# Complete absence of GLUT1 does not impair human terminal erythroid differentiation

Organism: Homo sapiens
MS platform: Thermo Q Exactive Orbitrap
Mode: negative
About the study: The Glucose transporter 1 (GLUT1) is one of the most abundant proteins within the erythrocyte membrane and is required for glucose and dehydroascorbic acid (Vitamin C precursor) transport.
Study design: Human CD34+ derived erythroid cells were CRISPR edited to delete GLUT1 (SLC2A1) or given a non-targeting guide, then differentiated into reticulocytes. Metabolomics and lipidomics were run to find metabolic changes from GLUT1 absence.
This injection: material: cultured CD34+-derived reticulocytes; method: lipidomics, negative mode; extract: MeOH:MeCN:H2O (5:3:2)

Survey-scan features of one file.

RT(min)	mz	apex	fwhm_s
1.66	205.098	1.2e4	5
1.66	157.050	1.2e4	4
1.66	250.119	1.1e4	7
1.67	381.228	3.7e4	2
1.67	317.977	2.9e4	40
1.67	236.140	2.0e4	42
1.67	298.046	1.6e4	4
1.67	894.156	1.3e4	4
1.67	343.191	1.3e4	6
1.67	246.895	1.3e4	2
1.67	142.086	1.1e4	5
1.67	341.233	1.1e4	3
1.67	385.259	1.1e4	3
1.67	526.253	1.0e5	7
1.67	237.113	1.7e4	8
1.67	204.114	1.6e4	36
1.67	194.093	1.3e4	3
1.67	202.098	1.2e4	16
1.67	420.195	1.2e4	4
1.68	249.186	2.3e4	22
1.68	277.234	1.8e4	8
1.68	182.118	1.1e4	6
1.69	335.223	6.0e4	14
1.69	277.662	4.3e4	5
1.69	373.045	2.3e4	7
1.69	222.124	2.3e4	22
1.69	156.066	2.0e4	44
1.69	166.098	2.0e4	33
1.69	150.055	1.8e4	49
1.69	222.952	1.6e4	24
1.69	1085.130	1.3e4	5
1.71	512.182	1.2e5	2
1.71	396.225	1.0e5	2
1.71	143.045	1.0e5	37
1.71	217.039	6.3e4	96
1.71	315.197	6.2e4	3
1.71	487.254	5.0e4	3
1.71	202.029	3.9e4	6
1.71	367.212	3.4e4	7
1.71	255.135	3.2e4	12
1.71	594.341	2.7e4	6
1.71	171.019	2.7e4	63
1.71	182.009	2.6e4	63
1.71	248.140	2.5e4	31
1.71	198.113	2.3e4	63
1.71	143.990	2.1e4	50
1.71	211.919	2.1e4	37
1.71	1115.213	2.1e4	36
1.71	307.078	2.0e4	7
1.71	135.894	1.9e4	45
1.71	177.967	1.8e4	35
1.71	162.066	1.7e4	22
1.71	142.050	1.7e4	43
1.71	231.143	1.6e4	8
1.71	136.039	1.6e4	28
1.71	139.050	1.5e4	8
1.71	172.105	1.5e4	41
1.71	175.962	1.4e4	17
1.71	238.948	1.4e4	26
1.71	262.156	1.3e4	4
1.71	241.156	1.3e4	11
1.71	225.161	1.2e4	5
1.71	401.302	1.9e5	3
1.71	485.276	1.2e5	3
1.71	493.222	1.1e5	3
1.71	516.244	7.7e4	3
1.71	495.170	7.7e4	3
1.71	238.969	7.4e4	54
1.71	142.019	3.6e4	67
1.71	1177.178	3.5e4	3
1.71	203.029	2.7e4	86
1.71	337.239	2.6e4	9
1.71	316.979	2.5e4	15
1.71	176.959	2.3e4	13
1.71	179.071	2.3e4	33
1.71	126.055	2.0e4	49
1.71	341.179	1.9e4	3
1.71	166.040	1.8e4	27
1.71	215.128	1.7e4	49
1.71	239.165	1.7e4	26
1.71	179.055	1.6e4	20
1.71	1157.167	1.6e4	11
1.71	203.999	1.6e4	26
1.71	141.052	1.5e4	26
1.71	270.146	1.3e4	19
1.71	192.981	1.3e4	13
1.71	315.076	1.2e4	12
1.71	231.124	9.6e3	5
1.71	189.979	9.4e3	6
1.72	221.154	7.9e4	18
1.72	283.137	7.7e4	3
1.72	220.146	5.9e4	7
1.72	594.123	2.4e4	52
1.72	213.113	1.8e4	39
1.72	209.093	1.5e4	34
1.72	289.087	1.5e4	8
1.72	223.019	1.3e4	15
1.74	456.224	9.8e4	3
1.74	337.202	6.7e4	2
1.74	140.082	1.4e4	24
1.74	325.238	1.3e4	5
1.74	182.861	1.2e4	13
1.74	208.950	3.5e4	52
1.74	289.130	2.5e4	2
1.74	309.146	2.4e4	5
1.74	164.071	1.3e4	21
1.74	461.116	1.1e4	4
1.75	277.145	4.5e4	4
1.75	563.230	1.9e4	2
1.75	257.151	1.4e4	6
1.75	894.157	1.2e4	4
1.76	758.047	6.2e4	2
1.76	855.035	5.1e4	2
1.76	635.141	4.8e4	2
1.76	755.073	4.1e4	2
1.76	409.223	3.8e4	2
1.76	960.490	2.5e4	2
1.76	226.181	1.2e4	2
1.77	719.344	9.8e4	3
1.77	506.990	4.4e4	2
1.77	323.187	4.0e4	2
1.77	442.994	3.4e4	2
1.77	534.985	2.9e4	2
1.77	659.323	2.5e4	3
1.77	594.342	1.8e4	2
1.77	158.089	1.2e4	2
1.77	235.961	1.1e4	16
1.77	255.160	9.1e3	4
1.77	194.082	1.7e5	3
1.77	261.150	8.8e4	2
1.77	267.197	3.7e4	21
1.77	722.319	1.6e4	2
1.77	253.144	1.1e4	9
1.78	291.197	4.9e4	3
1.78	219.175	2.6e4	3
1.78	357.175	1.3e4	4
1.78	206.093	1.3e4	14
1.78	134.035	1.2e4	6
1.78	143.081	9.2e3	2
1.78	237.124	9.2e3	3
1.79	273.150	4.8e4	2
1.79	343.228	3.5e4	3
1.79	225.149	3.4e4	16
1.79	325.079	2.5e4	4
1.79	445.199	1.3e4	2
1.79	1158.170	1.2e4	6
1.80	361.239	3.5e4	4
1.80	365.233	3.4e4	2
1.80	283.155	1.8e4	3
1.80	399.275	1.6e4	6
1.80	598.445	1.5e4	2
1.80	181.159	1.2e4	4
1.80	273.135	9.0e3	3
1.80	192.102	9.0e3	2
1.80	309.153	7.8e4	7
1.80	315.254	4.2e4	4
1.80	277.168	1.8e4	3
1.80	148.969	9.7e3	4
1.80	182.093	9.5e3	4
1.81	407.244	8.8e4	2
1.81	313.239	6.3e4	4
1.81	307.159	4.3e4	2
1.81	319.228	3.6e4	4
1.81	470.324	3.1e4	4
1.81	145.061	8.0e3	2
1.81	408.312	1.7e4	3
1.82	467.349	9.0e4	3
1.82	465.286	6.0e4	2
1.82	407.328	3.2e4	3
1.82	461.312	2.0e4	3
1.82	218.999	1.2e4	8
1.82	815.179	1.0e4	13
1.82	158.089	9.8e3	8
1.83	243.196	5.5e4	4
1.83	374.210	2.7e4	12
1.83	216.999	2.1e4	4
1.83	775.370	1.6e4	2
1.83	201.021	1.6e4	4
1.83	289.181	1.4e4	3
1.83	133.040	1.4e4	11
1.83	131.034	9.6e3	3
1.83	182.118	9.5e3	3
1.83	339.254	9.3e3	2
1.84	350.126	8.3e4	3
1.84	197.154	8.0e4	9
1.84	489.250	6.9e4	5
1.84	483.275	3.9e4	2
1.84	146.081	1.2e4	3
1.84	217.109	1.1e4	10
1.84	201.076	9.8e3	3
1.84	178.087	9.0e3	5
1.84	267.233	8.9e3	5
1.85	598.444	7.1e4	2
1.85	437.255	5.5e4	2
1.85	398.266	4.3e4	2
1.85	826.544	3.3e4	8
1.85	601.419	3.1e4	2
1.85	299.027	2.8e4	5
1.85	525.665	2.3e4	5
1.85	348.276	2.0e4	9
